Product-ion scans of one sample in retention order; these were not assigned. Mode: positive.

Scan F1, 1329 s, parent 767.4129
767.4110 -- 100; 765.4914 -- 8; 596.4569 -- 7; 595.4713 -- 47; 589.4634 -- 7; 588.4695 -- 9; 586.4485 -- 9; 550.2482 -- 20; 549.2539 -- 52; 452.1667 -- 10;
451.1750 -- 15; 373.2629 -- 10; 313.2749 -- 10; 304.2597 -- 10; 265.1382 -- 13; 263.1284 -- 8; 247.1281 -- 19; 219.1706 -- 12; 202.1648 -- 8; 181.1210 -- 49;
151.0757 -- 77; 83.0488 -- 36

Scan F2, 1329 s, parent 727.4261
510.2596 -- 13; 509.2537 -- 38; 508.2499 -- 3; 492.2505 -- 6; 491.2451 -- 12; 448.2580 -- 4; 447.2529 -- 17; 411.1836 -- 4; 410.2082 -- 4; 409.2005 -- 23;
393.1671 -- 8; 392.1899 -- 5; 391.1909 -- 6; 367.1908 -- 4; 365.2073 -- 6; 311.1279 -- 7; 221.1175 -- 4; 171.0788 -- 3; 135.1176 -- 3; 84.0531 -- 6;
83.0492 -- 100

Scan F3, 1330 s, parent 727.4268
510.2575 -- 12; 509.2534 -- 36; 492.2553 -- 4; 491.2399 -- 17; 448.2534 -- 6; 447.2481 -- 12; 411.1801 -- 5; 410.2039 -- 5; 409.2019 -- 16; 393.1758 -- 10;
391.1923 -- 8; 367.1909 -- 4; 365.2159 -- 6; 311.1312 -- 6; 84.0521 -- 6; 83.0493 -- 100

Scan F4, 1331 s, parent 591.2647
591.2631 -- 99; 589.2457 -- 7; 576.5085 -- 4; 575.5004 -- 25; 338.2769 -- 5; 337.2738 -- 46; 335.2550 -- 6; 333.2404 -- 11; 314.2749 -- 14; 313.2742 -- 100;
263.2370 -- 5; 259.2040 -- 17; 245.2258 -- 7; 241.1953 -- 4; 239.2329 -- 6; 161.1299 -- 5; 135.1209 -- 5; 133.0983 -- 4; 109.1033 -- 4; 97.1003 -- 5;
95.0846 -- 5; 83.0495 -- 6

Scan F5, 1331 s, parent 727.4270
511.2633 -- 3; 510.2543 -- 10; 509.2551 -- 35; 508.2487 -- 3; 492.2438 -- 6; 491.2377 -- 14; 448.2554 -- 5; 447.2512 -- 13; 411.1794 -- 6; 410.2013 -- 4;
409.2023 -- 18; 394.1782 -- 5; 393.1685 -- 7; 391.1887 -- 8; 367.1910 -- 4; 365.2156 -- 4; 327.1621 -- 3; 311.1278 -- 8; 309.1442 -- 4; 151.0750 -- 5;
84.0520 -- 8; 83.0495 -- 100

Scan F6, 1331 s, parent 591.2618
591.2585 -- 100; 589.4830 -- 7; 576.5015 -- 4; 575.5000 -- 22; 338.2746 -- 5; 337.2729 -- 40; 333.2457 -- 7; 314.2748 -- 10; 313.2726 -- 78; 263.2357 -- 9;
261.2227 -- 4; 260.2098 -- 4; 259.2073 -- 11; 245.2273 -- 5; 241.1950 -- 4; 161.1313 -- 8; 147.1181 -- 6; 135.1167 -- 5; 123.1142 -- 4; 121.0992 -- 4;
95.0847 -- 4; 83.0480 -- 6

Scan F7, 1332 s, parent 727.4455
510.2604 -- 11; 509.2520 -- 31; 492.2468 -- 6; 491.2446 -- 12; 473.2310 -- 3; 448.2576 -- 4; 447.2543 -- 11; 411.1844 -- 4; 410.2010 -- 7; 409.1993 -- 19;
393.1723 -- 9; 391.1938 -- 7; 365.2109 -- 8; 311.1310 -- 8; 309.1542 -- 4; 219.1696 -- 5; 181.1203 -- 4; 151.0744 -- 4; 135.1137 -- 3; 84.0513 -- 6;
83.0492 -- 100

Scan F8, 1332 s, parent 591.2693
589.2332 -- 6; 576.5065 -- 3; 575.4998 -- 27; 338.2838 -- 6; 337.2737 -- 52; 335.2583 -- 4; 334.2591 -- 4; 333.2502 -- 5; 314.2729 -- 15; 313.3649 -- 4;
313.2726 -- 100; 263.2372 -- 8; 260.2021 -- 3; 259.2061 -- 10; 245.2282 -- 7; 241.2010 -- 4; 239.2396 -- 5; 161.1355 -- 4; 124.0852 -- 3; 97.1005 -- 3;
95.0853 -- 5; 81.0686 -- 4

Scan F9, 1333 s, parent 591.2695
591.2611 -- 100; 589.2493 -- 2; 576.4961 -- 2; 575.4980 -- 13; 338.2796 -- 6; 337.2734 -- 31; 335.2565 -- 2; 334.2470 -- 2; 333.2436 -- 4; 314.2850 -- 4;
313.2733 -- 52; 311.2490 -- 3; 260.2129 -- 3; 259.2026 -- 7; 245.2234 -- 3; 242.1989 -- 2; 241.2000 -- 2; 111.1144 -- 2; 109.1035 -- 3; 97.1024 -- 2;
95.0862 -- 3; 83.0510 -- 3

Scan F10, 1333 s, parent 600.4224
521.3707 -- 15; 520.3490 -- 23; 507.3674 -- 8; 441.3022 -- 9; 440.2954 -- 23; 415.2704 -- 9; 366.2693 -- 8; 352.2363 -- 12; 340.2352 -- 19; 312.2178 -- 8;
299.2033 -- 11; 287.2028 -- 10; 247.1709 -- 12; 222.1523 -- 17; 221.1532 -- 100; 211.1474 -- 8; 181.1213 -- 19; 175.1248 -- 8; 165.0923 -- 16; 145.0989 -- 11;
120.0922 -- 7; 83.0494 -- 10

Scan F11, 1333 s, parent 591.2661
591.2572 -- 100; 576.5043 -- 4; 575.5010 -- 17; 338.2736 -- 4; 337.2736 -- 34; 334.2469 -- 3; 333.2436 -- 4; 314.3737 -- 2; 314.2740 -- 6; 313.2757 -- 57;
263.2397 -- 5; 260.2128 -- 2; 259.2036 -- 4; 245.2289 -- 3; 239.2401 -- 6; 161.1309 -- 3; 151.0739 -- 3; 107.0828 -- 2; 95.0872 -- 2; 83.0505 -- 3;
81.0685 -- 2; 69.0694 -- 2

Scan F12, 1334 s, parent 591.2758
576.5074 -- 10; 575.7352 -- 6; 575.4955 -- 30; 339.2929 -- 4; 338.2717 -- 11; 337.2728 -- 65; 335.2643 -- 5; 333.2297 -- 7; 314.2800 -- 11; 313.2751 -- 100;
263.2376 -- 9; 259.2038 -- 10; 245.2280 -- 7; 239.2355 -- 8; 173.1245 -- 5; 161.1334 -- 5; 147.1115 -- 4; 124.0835 -- 7; 119.0836 -- 4; 109.1003 -- 4;
83.0836 -- 8; 83.0503 -- 8

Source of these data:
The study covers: Myoporeae, Eremophila, Bontia daphnoides, Myoporum
Mass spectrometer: micrOTOF-Q II
Material: leaf extract
Data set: Plant tribe Myoporeae: 291 species and subspecies
